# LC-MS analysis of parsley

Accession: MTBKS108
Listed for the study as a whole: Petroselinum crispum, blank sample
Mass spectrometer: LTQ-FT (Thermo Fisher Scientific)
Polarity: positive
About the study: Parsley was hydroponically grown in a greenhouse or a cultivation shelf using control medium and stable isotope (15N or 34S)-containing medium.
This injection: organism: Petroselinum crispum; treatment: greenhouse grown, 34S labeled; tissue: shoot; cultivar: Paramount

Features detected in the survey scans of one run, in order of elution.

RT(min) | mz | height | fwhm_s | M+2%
30.86 | 220.118 | 8.9e4 | 17 | -
30.86 | 478.249 | 2.9e4 | 17 | -
30.93 | 476.233 | 6.4e4 | 15 | 3
30.93 | 504.265 | 5.3e4 | 13 | -
31.00 | 746.234 | 5.2e4 | 31 | 8
31.03 | 428.212 | 2.7e4 | 21 | -
31.03 | 364.196 | 2.6e4 | 31 | -
31.07 | 370.171 | 6.0e4 | 29 | -
31.07 | 298.150 | 2.6e4 | 17 | -
31.10 | 425.201 | 2.9e4 | 15 | -
31.14 | 468.207 | 2.5e4 | 25 | -
31.17 | 492.265 | 4.1e4 | 21 | -
31.17 | 366.212 | 2.6e4 | 19 | -
31.24 | 368.228 | 6.9e4 | 17 | -
31.24 | 457.228 | 2.4e4 | 44 | -
31.31 | 364.160 | 6.7e4 | 19 | -
31.38 | 506.186 | 9.6e4 | 27 | -
31.45 | 413.201 | 9.5e4 | 15 | 3
31.49 | 430.228 | 4.0e4 | 15 | -
31.56 | 339.092 | 3.3e4 | 38 | -
31.59 | 492.265 | 3.5e4 | 21 | -
31.66 | 342.212 | 5.4e4 | 19 | -
31.66 | 314.181 | 4.8e4 | 15 | -
31.66 | 386.202 | 2.6e4 | 15 | -
31.70 | 548.217 | 3.0e4 | 23 | -
31.77 | 504.207 | 2.7e4 | 13 | -
31.88 | 332.134 | 2.5e4 | 28 | -
32.02 | 668.333 | 8.4e4 | 17 | -
32.02 | 696.364 | 4.3e4 | 15 | 5
32.02 | 689.262 | 3.0e4 | 15 | -
32.05 | 480.171 | 9.8e4 | 27 | 2
32.09 | 466.155 | 9.1e4 | 21 | -
32.09 | 368.191 | 3.2e4 | 23 | -
32.19 | 413.202 | 2.8e4 | 17 | 15
32.26 | 323.170 | 5.1e4 | 12 | -
32.26 | 626.191 | 3.6e4 | 16 | -
32.26 | 624.195 | 2.3e4 | 14 | -
32.29 | 369.158 | 3.9e4 | 17 | -
32.29 | 414.197 | 3.3e4 | 17 | -
32.29 | 404.195 | 2.3e4 | 13 | -
32.33 | 382.207 | 2.9e4 | 17 | -
32.33 | 581.587 | 2.6e4 | 23 | -
32.36 | 467.210 | 7.2e4 | 21 | -
32.36 | 526.200 | 2.5e4 | 27 | -
32.40 | 462.245 | 3.5e4 | 21 | -
32.43 | 548.164 | 2.9e4 | 22 | -
32.50 | 410.139 | 5.7e4 | 23 | -
32.50 | 496.239 | 5.3e4 | 21 | -
32.54 | 408.143 | 3.1e4 | 20 | -
32.57 | 477.124 | 2.4e4 | 26 | -
32.67 | 480.244 | 3.5e4 | 16 | -
32.70 | 394.144 | 2.6e4 | 24 | -
32.70 | 386.166 | 2.6e4 | 30 | -
32.74 | 474.173 | 2.4e4 | 26 | -
32.84 | 581.609 | 2.9e4 | 18 | -
32.84 | 650.033 | 2.6e4 | 18 | -
32.84 | 526.221 | 2.6e4 | 33 | -
32.87 | 347.170 | 1.1e5 | 19 | -
32.87 | 393.173 | 9.9e4 | 19 | -
32.87 | 371.191 | 8.0e4 | 15 | -
32.87 | 466.192 | 2.9e4 | 22 | -
32.91 | 385.126 | 2.9e4 | 21 | -
32.94 | 468.207 | 9.0e4 | 27 | -
32.94 | 715.315 | 3.8e4 | 21 | 14
32.94 | 498.255 | 3.8e4 | 21 | -
32.98 | 724.302 | 7.1e4 | 17 | -
32.98 | 611.161 | 7.0e4 | 21 | -
33.01 | 526.205 | 2.5e4 | 21 | -
33.08 | 738.245 | 4.4e4 | 12 | 10
33.12 | 536.291 | 3.6e4 | 19 | -
33.12 | 354.118 | 2.6e4 | 8 | -
33.15 | 291.084 | 2.3e4 | 23 | -
33.19 | 298.186 | 9.7e4 | 23 | -
33.19 | 270.155 | 9.6e4 | 23 | -
33.19 | 520.166 | 5.4e4 | 25 | -
33.19 | 253.128 | 2.4e4 | 23 | -
33.22 | 354.118 | 3.8e4 | 8 | -
33.26 | 712.359 | 3.6e4 | 17 | -
33.32 | 471.207 | 3.8e4 | 21 | -
33.36 | 339.092 | 4.6e4 | 15 | -
33.39 | 378.176 | 3.3e4 | 19 | -
33.39 | 361.149 | 2.3e4 | 21 | -
33.43 | 406.207 | 2.3e4 | 11 | -
33.46 | 866.349 | 3.5e4 | 19 | 11
33.46 | 309.164 | 2.9e4 | 15 | -
33.50 | 498.218 | 3.1e4 | 24 | -
33.50 | 526.213 | 2.3e4 | 13 | -
33.50 | 581.602 | 2.3e4 | 11 | -
33.54 | 875.889 | 5.8e4 | 11 | -
33.54 | 498.254 | 5.3e4 | 15 | -
33.54 | 481.191 | 4.2e4 | 24 | -
33.57 | 386.202 | 5.8e4 | 15 | -
33.57 | 438.197 | 5.1e4 | 17 | -
33.57 | 503.187 | 3.6e4 | 15 | -
33.68 | 396.186 | 3.9e4 | 15 | -
33.72 | 361.149 | 2.5e4 | 14 | -
33.75 | 366.212 | 6.4e4 | 19 | -
33.78 | 490.286 | 3.7e4 | 27 | -
33.78 | 566.302 | 2.5e4 | 16 | 66
33.85 | 325.185 | 3.5e4 | 6 | -
33.85 | 581.645 | 2.9e4 | 6 | -
33.85 | 526.251 | 2.8e4 | 12 | -
33.85 | 650.069 | 2.6e4 | 17 | -
33.85 | 613.954 | 2.3e4 | 15 | -
33.88 | 462.254 | 8.3e4 | 23 | -
33.88 | 511.236 | 7.0e4 | 17 | -
33.88 | 581.635 | 2.3e4 | 10 | -
34.02 | 774.375 | 5.1e4 | 13 | 10
34.02 | 471.126 | 2.9e4 | 21 | -
34.06 | 433.170 | 4.3e4 | 23 | -
34.06 | 526.224 | 2.5e4 | 6 | -
34.13 | 318.155 | 8.7e4 | 14 | -
34.16 | 637.260 | 7.7e4 | 16 | 5
34.19 | 529.275 | 2.6e4 | 14 | -
34.19 | 636.270 | 2.6e4 | 18 | 100
34.19 | 526.218 | 2.5e4 | 40 | -
34.23 | 505.218 | 5.2e4 | 14 | -
34.26 | 555.255 | 2.8e4 | 16 | -
34.29 | 413.184 | 1.1e5 | 14 | -
34.29 | 453.176 | 9.4e4 | 16 | -
34.33 | 773.213 | 5.0e4 | 14 | 11
34.33 | 526.228 | 2.6e4 | 19 | -
34.33 | 650.043 | 2.5e4 | 17 | -
34.36 | 637.224 | 5.9e4 | 19 | 8
34.36 | 555.291 | 4.2e4 | 13 | -
34.36 | 567.255 | 3.0e4 | 17 | -
34.40 | 585.265 | 1.0e5 | 13 | 5
34.40 | 623.208 | 3.1e4 | 15 | -
34.43 | 687.333 | 1.1e5 | 12 | 7
34.43 | 398.202 | 7.4e4 | 14 | -
34.47 | 817.267 | 2.6e4 | 14 | -
34.50 | 580.318 | 5.1e4 | 16 | -
34.50 | 500.270 | 3.6e4 | 20 | -
34.54 | 415.160 | 9.0e4 | 17 | -
34.54 | 433.170 | 4.7e4 | 16 | -
34.54 | 489.137 | 3.6e4 | 18 | -
34.54 | 450.161 | 3.2e4 | 28 | -
34.54 | 918.382 | 3.1e4 | 14 | -
34.54 | 406.134 | 2.6e4 | 27 | -
34.57 | 529.249 | 6.4e4 | 15 | -
34.60 | 546.276 | 2.8e4 | 13 | -
34.63 | 498.218 | 2.9e4 | 13 | -
34.63 | 339.091 | 2.7e4 | 9 | -
34.69 | 581.606 | 2.9e4 | 44 | -
34.69 | 321.081 | 2.5e4 | 6 | -
34.72 | 1076.348 | 5.4e4 | 13 | 18
34.72 | 613.909 | 2.8e4 | 21 | -
34.76 | 437.199 | 8.3e4 | 17 | -
34.76 | 253.165 | 4.9e4 | 19 | -
34.76 | 526.207 | 3.3e4 | 12 | -
34.76 | 480.451 | 2.6e4 | 13 | -
34.79 | 496.203 | 6.3e4 | 16 | -
34.79 | 300.202 | 4.2e4 | 12 | -
34.79 | 526.225 | 3.4e4 | 14 | -
34.79 | 480.468 | 2.3e4 | 14 | -
34.82 | 374.239 | 8.0e4 | 14 | -
34.82 | 558.240 | 4.2e4 | 18 | -
34.82 | 581.620 | 4.2e4 | 14 | -
34.82 | 942.347 | 3.4e4 | 14 | -
34.82 | 650.045 | 3.4e4 | 26 | -
34.82 | 613.932 | 3.1e4 | 24 | -
34.82 | 690.672 | 2.9e4 | 26 | -
34.82 | 361.149 | 2.6e4 | 16 | -
34.82 | 736.715 | 2.5e4 | 16 | -
34.86 | 526.232 | 3.8e4 | 18 | -
34.86 | 480.473 | 2.9e4 | 14 | -
34.86 | 552.544 | 2.6e4 | 14 | -
34.86 | 538.177 | 2.4e4 | 26 | -
34.89 | 506.187 | 8.6e4 | 22 | -
34.89 | 832.346 | 5.5e4 | 22 | 15
34.89 | 984.321 | 2.5e4 | 20 | -
34.89 | 910.280 | 2.5e4 | 16 | -
34.92 | 447.150 | 6.4e4 | 22 | -
34.92 | 785.236 | 6.2e4 | 16 | -
34.92 | 321.082 | 6.1e4 | 16 | -
34.92 | 900.373 | 4.7e4 | 16 | 12
34.92 | 677.178 | 4.7e4 | 16 | -
34.92 | 581.634 | 3.0e4 | 10 | -
34.92 | 650.057 | 2.6e4 | 10 | -
34.96 | 485.106 | 4.3e4 | 22 | -
34.96 | 485.238 | 3.4e4 | 16 | -
34.96 | 581.626 | 2.9e4 | 16 | -
34.96 | 526.238 | 2.5e4 | 20 | -
34.96 | 492.208 | 2.4e4 | 18 | -
35.03 | 526.220 | 3.0e4 | 36 | -
35.03 | 581.614 | 2.8e4 | 10 | -
35.03 | 627.156 | 2.6e4 | 16 | -
35.03 | 650.037 | 2.3e4 | 14 | -
35.03 | 613.925 | 2.3e4 | 14 | -
35.06 | 812.355 | 9.7e4 | 12 | 5
35.06 | 394.244 | 5.3e4 | 12 | -
35.06 | 610.329 | 3.0e4 | 16 | -
35.06 | 480.208 | 2.7e4 | 14 | -
35.09 | 714.391 | 6.4e4 | 10 | -
35.09 | 661.343 | 4.5e4 | 10 | -
35.09 | 679.354 | 3.2e4 | 12 | 29
35.13 | 803.225 | 1.0e5 | 12 | 9
35.13 | 433.171 | 8.6e4 | 20 | -
35.16 | 483.207 | 6.0e4 | 18 | -
35.16 | 415.160 | 3.9e4 | 18 | -
